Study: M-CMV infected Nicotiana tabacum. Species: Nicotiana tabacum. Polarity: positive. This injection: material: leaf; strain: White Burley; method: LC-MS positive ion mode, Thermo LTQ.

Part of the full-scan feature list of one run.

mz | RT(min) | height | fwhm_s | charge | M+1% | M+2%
553.6 | 5.16 | 2.7e4 | 3 | - | - | -
443.2 | 5.16 | 2.4e4 | 2 | - | - | -
611.5 | 5.16 | 2.1e4 | 5 | - | - | -
725.0 | 5.16 | 2.1e4 | 3 | - | - | -
965.8 | 5.16 | 2.0e4 | 3 | - | - | -
172.2 | 5.16 | 1.5e4 | 3 | - | - | -
607.7 | 5.17 | 5.1e4 | 2 | 1 | 48 | -
879.7 | 5.17 | 4.5e4 | 4 | - | - | -
295.6 | 5.17 | 3.5e4 | 2 | - | - | -
701.4 | 5.17 | 3.0e4 | 3 | - | - | -
703.5 | 5.17 | 1.9e4 | 2 | - | - | -
610.4 | 5.17 | 1.6e4 | 7 | - | - | -
657.4 | 5.18 | 6.7e4 | 2 | - | - | -
880.5 | 5.18 | 4.8e4 | 4 | 1 | 82 | -
275.2 | 5.18 | 4.5e4 | 3 | - | - | -
367.3 | 5.18 | 3.2e4 | 2 | - | - | -
297.3 | 5.18 | 2.6e4 | 3 | - | - | -
228.2 | 5.18 | 2.4e4 | 4 | - | - | -
160.2 | 5.18 | 2.3e4 | 5 | - | - | -
901.8 | 5.18 | 2.2e4 | 9 | - | - | -
878.3 | 5.18 | 1.6e4 | 10 | - | - | -
924.8 | 5.18 | 1.4e4 | 8 | - | - | -
927.6 | 5.18 | 1.3e4 | 3 | - | - | -
216.1 | 5.18 | 3.0e4 | 5 | - | - | -
254.1 | 5.18 | 2.4e4 | 3 | - | - | -
223.2 | 5.18 | 2.3e4 | 8 | - | - | -
694.3 | 5.18 | 2.3e4 | 4 | - | - | -
668.5 | 5.18 | 2.1e4 | 2 | - | - | -
902.2 | 5.18 | 1.6e4 | 5 | - | - | -
363.3 | 5.18 | 1.5e4 | 9 | - | - | -
859.6 | 5.18 | 1.3e4 | 4 | - | - | -
261.2 | 5.18 | 1.3e4 | 9 | - | - | -
404.1 | 5.19 | 5.3e4 | 3 | - | - | -
238.2 | 5.19 | 5.2e4 | 2 | - | - | -
243.3 | 5.19 | 3.1e4 | 4 | - | - | -
387.3 | 5.19 | 2.7e4 | 2 | - | - | -
716.3 | 5.19 | 2.2e4 | 3 | - | - | -
388.4 | 5.19 | 1.6e4 | 5 | - | - | -
229.2 | 5.20 | 3.3e4 | 3 | - | - | -
699.6 | 5.20 | 2.9e4 | 5 | - | - | -
369.5 | 5.20 | 2.7e4 | 6 | - | - | -
464.3 | 5.20 | 2.5e4 | 4 | - | - | -
854.9 | 5.20 | 2.1e4 | 3 | - | - | -
237.2 | 5.20 | 2.0e4 | 16 | - | - | -
953.8 | 5.20 | 1.6e4 | 6 | - | - | -
638.5 | 5.20 | 1.5e4 | 7 | - | - | -
401.4 | 5.20 | 1.3e4 | 4 | - | - | -
249.3 | 5.20 | 7.3e4 | 4 | - | - | -
407.5 | 5.20 | 6.0e4 | 3 | 1 | 39 | -
682.3 | 5.20 | 5.2e4 | 3 | - | - | -
195.1 | 5.20 | 4.3e4 | 5 | - | - | -
484.2 | 5.20 | 3.1e4 | 2 | - | - | -
315.3 | 5.20 | 3.0e4 | 2 | - | - | -
105.1 | 5.20 | 2.8e4 | 4 | - | - | -
489.5 | 5.20 | 2.8e4 | 2 | - | - | -
311.3 | 5.20 | 2.6e4 | 5 | - | - | -
127.1 | 5.20 | 2.0e4 | 5 | - | - | -
485.3 | 5.20 | 1.8e4 | 3 | - | - | -
249.2 | 5.21 | 6.6e4 | 3 | - | - | -
310.3 | 5.21 | 3.2e4 | 3 | - | - | -
265.3 | 5.21 | 2.5e4 | 3 | - | - | -
260.2 | 5.21 | 2.2e4 | 6 | - | - | -
615.4 | 5.21 | 1.6e4 | 3 | - | - | -
321.3 | 5.22 | 3.5e4 | 6 | - | - | -
368.5 | 5.22 | 3.2e4 | 3 | - | - | -
854.0 | 5.22 | 2.4e4 | 7 | - | - | -
644.8 | 5.22 | 2.0e4 | 3 | - | - | -
731.6 | 5.22 | 1.9e4 | 2 | 1 | 50 | -
857.7 | 5.22 | 1.4e4 | 6 | - | - | -
727.2 | 5.23 | 7.1e4 | 2 | 1 | 43 | 27
375.4 | 5.23 | 4.5e4 | 4 | - | - | -
457.2 | 5.23 | 4.4e4 | 2 | 1 | 23 | -
373.5 | 5.23 | 4.2e4 | 3 | - | - | -
591.5 | 5.23 | 3.6e4 | 2 | - | - | -
700.6 | 5.23 | 3.5e4 | 2 | - | - | -
267.3 | 5.23 | 2.3e4 | 8 | - | - | -
623.5 | 5.23 | 2.0e4 | 9 | 1 | 39 | -
739.2 | 5.23 | 1.6e4 | 3 | - | - | -
379.2 | 5.23 | 5.8e4 | 3 | 1 | 25 | -
789.8 | 5.23 | 2.2e4 | 9 | - | - | -
863.1 | 5.23 | 1.9e4 | 7 | 1 | 60 | -
724.3 | 5.23 | 1.7e4 | 3 | - | - | -
721.3 | 5.23 | 1.5e4 | 2 | - | - | -
921.0 | 5.23 | 1.4e4 | 3 | - | - | -
717.2 | 5.24 | 1.7e4 | 2 | 1 | 64 | -
992.1 | 5.24 | 1.6e4 | 2 | - | - | -
390.5 | 5.24 | 1.6e4 | 11 | - | - | -
376.3 | 5.25 | 6.0e4 | 2 | - | - | -
649.4 | 5.25 | 4.6e4 | 2 | - | - | -
397.2 | 5.25 | 3.5e4 | 2 | - | - | -
683.3 | 5.25 | 3.3e4 | 2 | - | - | -
859.8 | 5.25 | 2.2e4 | 9 | - | - | -
960.7 | 5.25 | 1.3e4 | 3 | - | - | -
930.6 | 5.25 | 1.3e4 | 7 | - | - | -
377.4 | 5.25 | 7.2e4 | 2 | - | - | -
903.4 | 5.25 | 4.1e4 | 12 | - | - | -
354.5 | 5.25 | 3.4e4 | 5 | - | - | -
684.1 | 5.25 | 2.8e4 | 2 | - | - | -
662.4 | 5.25 | 2.1e4 | 2 | - | - | -
600.8 | 5.25 | 1.4e4 | 5 | - | - | -
